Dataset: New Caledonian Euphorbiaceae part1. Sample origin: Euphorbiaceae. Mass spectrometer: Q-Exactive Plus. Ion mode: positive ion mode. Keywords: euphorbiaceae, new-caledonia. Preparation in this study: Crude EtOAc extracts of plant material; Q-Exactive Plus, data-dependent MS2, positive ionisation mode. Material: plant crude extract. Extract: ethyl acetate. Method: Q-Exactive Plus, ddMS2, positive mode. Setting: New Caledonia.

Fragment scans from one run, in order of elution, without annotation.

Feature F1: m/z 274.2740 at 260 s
55.0548	1
57.0705	3
67.0547	1
69.0704	1
70.0657	3
71.0860	2
79.0545	1
81.0704	2
85.1016	1
88.0761	10
91.0545	2
93.0703	1
95.0856	1
102.0916	3
105.0700	3
106.0865	11
107.0855	1
109.0652	1
119.0857	3
121.1012	1
131.0856	2
133.1010	4
145.1013	2
147.1166	4
149.0961	1
151.0751	3
159.1167	1
161.1321	1
191.1062	2
230.2471	1
256.2633	11
257.1892	1
257.2667	1
274.2737	100

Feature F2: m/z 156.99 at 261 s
74.9380	30
78.9975	7
92.9484	9
97.0079	18
106.9922	39
115.9642	100
125.0025	58
133.9746	23

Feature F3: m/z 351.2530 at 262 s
55.0549	10
67.0548	38
69.0704	19
79.0547	43
81.0703	55
83.0859	11
91.0545	29
93.0702	86
95.0858	52
97.0651	10
105.0701	56
107.0857	58
109.1013	21
117.0699	12
119.0856	77
121.1013	55
131.0854	26
133.1011	86
135.1167	62
143.0852	14
145.1010	37
147.1167	98
149.1324	40
157.1007	16
159.1166	30
161.1322	63
163.1478	11
171.1164	27
173.1321	21
175.1480	29
185.1323	28
199.1478	16
231.2108	10
241.1951	27
259.2053	100
260.2094	11

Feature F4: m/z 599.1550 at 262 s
107.0493	34
153.0180	100
231.0651	14
285.1122	5
309.0751	30
310.0800	4
311.0919	35
327.0870	5
337.0704	31
429.1317	9

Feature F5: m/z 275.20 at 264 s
55.0548	33
67.0547	36
69.0702	33
71.0496	9
79.0547	41
81.0702	61
83.0859	23
91.0545	54
93.0701	79
95.0858	48
98.9754	37
105.0701	85
107.0856	45
109.1012	16
112.9907	22
116.9860	24
119.0856	92
121.1016	38
131.0015	28
131.0859	31
133.1012	100
135.0799	22
135.1167	31
137.0954	10
143.0853	9
145.1011	33
147.1166	78
149.0119	10
149.0958	22
158.9965	46
159.1170	37
161.1324	22
163.1117	18
173.1324	21
177.0065	17
275.2001	88

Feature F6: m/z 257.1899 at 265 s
67.0547	4
69.0703	4
81.0703	5
93.0702	11
95.0858	12
105.0702	8
107.0857	13
109.0648	5
109.1013	14
119.0857	17
121.1012	100
122.1046	6
131.0857	7
133.1010	9
135.0803	17
135.1168	6
137.0962	5
143.0855	14
145.1009	15
147.1165	4
157.1009	18
159.1167	13
169.1007	7
171.1165	10
173.1323	23
183.1169	11
187.1117	6
187.1479	5
197.1323	10
199.1479	41
201.1272	10
213.1636	13
215.1790	11
239.1787	12
257.1896	50

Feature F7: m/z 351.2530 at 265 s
55.0548	11
67.0548	37
69.0704	16
79.0547	42
81.0703	66
83.0859	12
85.0652	9
91.0545	36
93.0702	79
95.0858	54
105.0700	52
107.0858	57
109.1013	27
117.0701	14
119.0856	71
121.1012	50
129.0698	11
131.0854	29
133.1010	83
135.1167	62
143.0853	9
145.1011	38
147.1167	91
149.1323	45
157.1006	17
159.1165	34
161.1322	74
163.1477	12
171.1168	25
173.1322	26
175.1482	27
185.1320	27
199.1478	17
241.1948	36
259.2053	100
260.2090	11

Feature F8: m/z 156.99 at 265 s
74.9380	29
78.9974	5
92.9484	10
97.0078	16
106.9921	34
115.9641	100
125.0025	52
133.9745	21

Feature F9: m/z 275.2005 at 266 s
64.0592	20
67.0548	21
69.0703	20
71.0497	25
79.0546	21
81.0703	30
85.0652	20
91.0546	20
93.0701	45
95.0858	53
105.0700	40
107.0857	52
109.0651	18
109.1012	23
111.0808	24
119.0856	58
121.1012	66
131.0855	39
133.1011	61
135.0803	38
135.1165	20
137.0962	31
145.1011	38
147.1167	34
157.1010	43
159.1167	59
171.1168	21
173.1323	100
174.1366	27
175.1116	19
183.1169	21
199.1480	25
201.1266	20
235.1687	30
257.1890	23
275.2000	43

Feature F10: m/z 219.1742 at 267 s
81.0700	1
95.0856	1
105.0698	1
107.0854	1
119.0854	2
121.1011	3
133.1007	2
134.9557	2
145.1007	3
150.9513	4
152.9666	3
159.1164	1
161.1321	3
192.9624	2
203.1427	23
204.1463	2
219.1739	100

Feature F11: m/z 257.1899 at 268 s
67.0546	4
69.0705	6
93.0701	7
95.0857	23
105.0700	7
107.0856	21
109.0652	5
109.1011	17
119.0852	25
121.1011	100
131.0853	18
133.1008	8
135.0802	15
135.1160	5
137.0964	5
143.0856	14
145.1012	26
147.1168	6
149.0954	4
157.1007	24
159.1165	22
169.1012	8
171.1164	18
173.1320	38
183.1163	14
187.1119	4
187.1484	7
197.1326	12
199.1478	41
201.0907	7
201.1263	7
213.1630	16
215.1800	5
234.9511	7
239.1795	21
257.1896	59

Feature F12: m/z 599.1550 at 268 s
107.0493	32
153.0179	100
231.0650	10
309.0755	44
311.0908	34
337.0704	24
427.1147	5
429.1322	7

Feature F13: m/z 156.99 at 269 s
74.9380	31
78.9974	6
92.9483	10
97.0078	18
106.9921	38
115.9641	100
125.0024	56
126.9553	4
133.9744	23

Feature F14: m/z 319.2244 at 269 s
67.0548	1
89.0600	2
133.1003	1
170.1895	2
226.2153	1
300.2374	2
300.2681	28
301.2701	10
319.2236	100

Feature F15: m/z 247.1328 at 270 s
71.0495	4
151.0751	11
165.0908	15
170.0722	4
172.0871	4
174.0667	9
176.0821	4
177.0906	11
183.0798	8
184.0882	46
185.0942	10
186.1035	45
187.0755	8
187.1087	5
188.0829	55
189.0906	52
200.0829	32
201.0900	18
202.0983	78
203.1058	38
215.1064	100
216.1100	11
217.1218	94
218.1250	8
224.9270	13
247.1320	11

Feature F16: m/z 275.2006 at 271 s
55.0549	26
57.0341	6
67.0547	23
69.0703	20
71.0497	6
79.0546	21
81.0704	34
83.0858	22
91.0544	36
93.0701	39
95.0857	36
105.0700	69
107.0858	34
109.0647	17
109.1012	21
117.0699	17
119.0855	66
121.1011	19
131.0853	22
133.1010	94
135.0801	19
135.1162	7
145.1006	34
147.1165	89
149.0954	18
151.0752	28
157.1006	8
159.1169	28
161.1323	29
171.1170	7
173.1324	26
185.1323	7
203.1425	6
217.1221	27
257.1889	17
275.1999	100

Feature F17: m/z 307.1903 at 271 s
55.0549	14
57.0341	26
67.0547	12
69.0703	4
79.0546	11
81.0702	24
83.0495	66
91.0545	8
93.0700	14
95.0495	7
95.0858	13
105.0699	9
107.0492	12
107.0854	13
109.0647	11
109.1014	9
111.0442	100
117.0699	9
119.0858	12
131.0855	12
133.1013	10
135.0803	11
135.1166	9
145.1012	4
147.0800	12
159.0806	8
159.1167	4
161.0958	8
177.1272	9
205.1585	4

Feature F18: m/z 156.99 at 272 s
74.9380	31
78.9975	6
92.9483	10
97.0079	19
106.9921	39
115.9641	100
125.0025	59
126.9554	4
133.9745	23

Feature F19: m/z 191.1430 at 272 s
69.0704	7
91.0547	4
93.0701	6
95.0857	7
105.0701	20
105.9633	7
107.0858	16
109.1012	4
119.0853	5
121.1012	14
131.0855	20
133.1011	100
134.1045	6
135.0803	13
145.1010	9
147.1170	11
149.0962	9
149.1323	34
158.1088	6
163.0277	4
173.1323	30
191.1428	22

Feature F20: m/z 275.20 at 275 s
55.0548	19
67.0546	20
69.0704	11
79.0544	11
81.0702	35
83.0858	20
91.0545	39
93.0701	23
95.0497	6
95.0858	24
105.0700	72
107.0486	8
107.0856	32
109.0647	7
109.1013	24
117.0701	8
119.0855	67
121.1012	22
131.0851	28
133.1010	100
135.0800	8
137.0958	8
145.1005	36
147.1166	81
149.0958	9
157.1009	8
159.1165	19
161.1319	18
163.1113	6
171.1174	9
173.1321	21
187.1480	6
229.1945	6
243.1344	25
257.1900	8
275.1999	82

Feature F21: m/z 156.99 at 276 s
74.9380	30
78.9975	6
92.9483	12
97.0078	17
106.9921	35
115.9641	100
125.0024	53
133.9744	25

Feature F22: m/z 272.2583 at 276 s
57.0704	12
58.0658	20
71.0860	9
85.1014	3
95.0857	6
100.0760	66
104.0708	39
254.2476	3
272.2581	100

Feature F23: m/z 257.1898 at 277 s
67.0547	12
69.0704	5
81.0705	12
91.0546	5
93.0702	15
95.0858	24
105.0700	10
107.0858	12
109.1014	10
117.0698	6
119.0857	22
121.1013	100
122.1045	5
129.0699	6
131.0854	27
133.1012	12
135.0804	22
135.1169	5
143.0854	20
145.1008	39
149.0961	5
155.0854	4
157.1012	20
159.1167	23
161.1324	14
169.1012	15
171.1168	19
173.1321	25
183.1162	17
197.1329	12
199.1481	40
201.1272	5
213.1638	14
215.1792	10
239.1791	23
257.1895	56

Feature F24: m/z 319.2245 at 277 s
71.0862	4
81.0704	3
95.0859	5
101.8556	2
109.1015	3
135.0807	3
220.2793	3
240.1783	3
283.7479	3
319.2236	100

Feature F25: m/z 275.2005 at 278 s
55.0549	25
67.0548	29
69.0702	21
71.0495	7
79.0546	26
81.0703	35
83.0859	20
91.0544	42
93.0701	32
95.0856	29
97.0651	6
105.0700	77
107.0856	34
109.0653	5
109.1012	17
117.0701	6
119.0855	78
121.1010	22
123.1173	6
131.0855	34
133.1011	100
134.1045	5
135.1166	14
137.0966	6
145.1007	35
147.1166	83
149.0957	13
159.1164	28
161.1319	26
171.1169	7
173.1321	13
183.1165	6
191.1430	6
208.8820	5
257.1900	14
275.2004	92

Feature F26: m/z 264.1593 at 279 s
57.0705	14
93.0337	5
95.0494	18
111.0440	11
123.0440	88
124.0474	5
149.0231	21
166.0496	100
167.0530	6
264.1587	15

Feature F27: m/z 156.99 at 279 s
74.9380	28
78.9974	5
92.9484	11
97.0079	15
106.9921	31
115.9641	100
125.0025	50
133.9745	24

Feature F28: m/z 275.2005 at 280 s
55.0549	27
57.0342	15
67.0547	35
69.0704	29
79.0547	32
81.0703	58
83.0859	17
91.0545	55
93.0702	44
95.0859	37
105.0701	92
106.0732	10
107.0857	39
109.0649	16
109.1013	20
117.0699	16
119.0856	87
120.0888	13
121.1012	25
123.0808	12
131.0853	25
133.1011	100
134.1044	18
135.0801	12
135.1167	19
145.1011	30
147.1166	78
148.1196	14
149.0962	21
157.1012	10
159.1165	31
161.1323	21
173.1321	19
185.1321	10
257.1888	11
275.2002	83

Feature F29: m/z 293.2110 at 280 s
55.0549	22
57.0342	9
67.0548	38
69.0704	30
79.0547	25
81.0703	100
83.0859	23
91.0545	26
93.0701	37
95.0495	21
95.0858	38
97.0650	13
105.0701	40
107.0857	36
109.0649	46
109.1013	26
111.0805	9
117.0701	10
119.0856	43
121.1012	29
123.0804	22
123.1167	14
131.0855	16
133.1011	38
135.0802	10
135.1168	13
137.0958	17
145.1008	20
147.1166	29
149.0961	13
151.1115	10
159.1165	16
163.1115	14
173.1325	11
275.2003	35
293.2101	9

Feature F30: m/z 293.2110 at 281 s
55.0549	25
67.0548	49
69.0704	31
79.0547	28
81.0703	100
82.0737	11
83.0496	11
83.0859	25
91.0545	24
93.0702	40
95.0494	27
95.0858	52
97.0651	13
105.0700	34
107.0858	38
109.0650	45
109.1013	28
111.0807	14
117.0700	10
119.0856	39
121.1011	27
123.0805	17
123.1168	10
131.0855	19
133.1012	36
135.1167	15
137.0963	16
145.1011	18
147.1166	26
149.0961	22
151.1115	12
159.1167	13
161.1324	9
163.1119	14
275.2007	21
276.2038	10

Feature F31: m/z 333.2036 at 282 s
95.0855	5
235.1333	6
333.2039	100

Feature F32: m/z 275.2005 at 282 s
55.0549	21
63.9666	20
67.0549	26
69.0704	21
79.0547	24
81.0703	47
83.0498	9
83.0859	14
91.0546	43
93.0702	37
95.0858	34
105.0701	75
107.0491	8
107.0857	35
109.0649	15
109.1014	19
117.0699	11
119.0856	81
121.1012	25
131.0854	31
133.1011	100
135.0801	12
135.1167	14
145.1009	31
147.1167	70
149.0960	17
157.1013	14
159.1167	31
161.1325	19
163.1117	9
171.1164	10
173.1324	28
175.1115	9
183.1165	11
257.1895	15
275.2003	83

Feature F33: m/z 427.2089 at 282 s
139.0727	16
159.0415	100
160.0453	16
259.1302	5
427.2056	5

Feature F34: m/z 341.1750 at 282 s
105.0701	6
107.0490	4
121.0648	12
131.0492	9
133.0647	61
136.0518	10
137.0596	100
138.0630	4
145.0643	5
146.0728	6
147.0804	15
150.0677	5
151.0752	94
152.0787	5
163.0752	17
165.0909	18
177.0908	75
178.0941	5
189.0907	11
191.1060	5
203.1065	5
278.1307	4
326.1509	20

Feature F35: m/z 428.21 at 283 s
95.0856	5
107.0860	5
109.1012	5
139.0726	19
159.0413	100
160.0447	58
161.0474	6
183.7928	4
259.1295	4
428.2117	20

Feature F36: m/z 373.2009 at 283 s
105.0701	4
121.0650	9
131.0491	5
133.0647	28
136.0515	5
137.0597	100
138.0655	6
147.0804	8
151.0753	77
152.0827	11
157.0648	4
163.0752	11
165.0907	9
175.0752	9
177.0910	33
188.0820	8
189.0908	29
190.0944	6
203.1065	19
326.1508	4

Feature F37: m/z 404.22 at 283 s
64.0253	6
64.0290	14
121.0649	25
123.0441	5
131.0491	7
133.0648	5
137.0597	77
138.0677	21
147.0804	8
150.0669	5
151.0754	70
152.0832	46
157.0646	13
159.0803	11
161.0592	11
163.0753	9
164.0834	14
165.0910	11
171.0804	6
172.0886	10
174.0678	9
175.0753	33
176.0828	12
177.0910	19
187.0754	6
188.0830	24
189.0908	100
190.0975	17
202.0990	14
203.1065	73
204.1101	10

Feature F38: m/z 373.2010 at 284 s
63.9787	5
63.9824	9
105.0703	4
121.0649	9
131.0491	6
133.0647	33
134.0682	9
136.0519	6
137.0597	100
138.0627	17
146.0723	5
147.0809	8
151.0753	90
152.0785	14
163.0750	9
165.0913	8
177.0909	37
178.0942	9
189.0902	11
190.0944	6
203.1064	7
204.1098	5

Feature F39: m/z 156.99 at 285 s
74.9381	31
78.9975	6
92.9484	10
97.0079	14
106.9922	32
115.9642	100
125.0025	47
133.9746	24

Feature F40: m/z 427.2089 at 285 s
139.0728	15
159.0413	100
160.0450	13
259.1302	5
427.2074	6
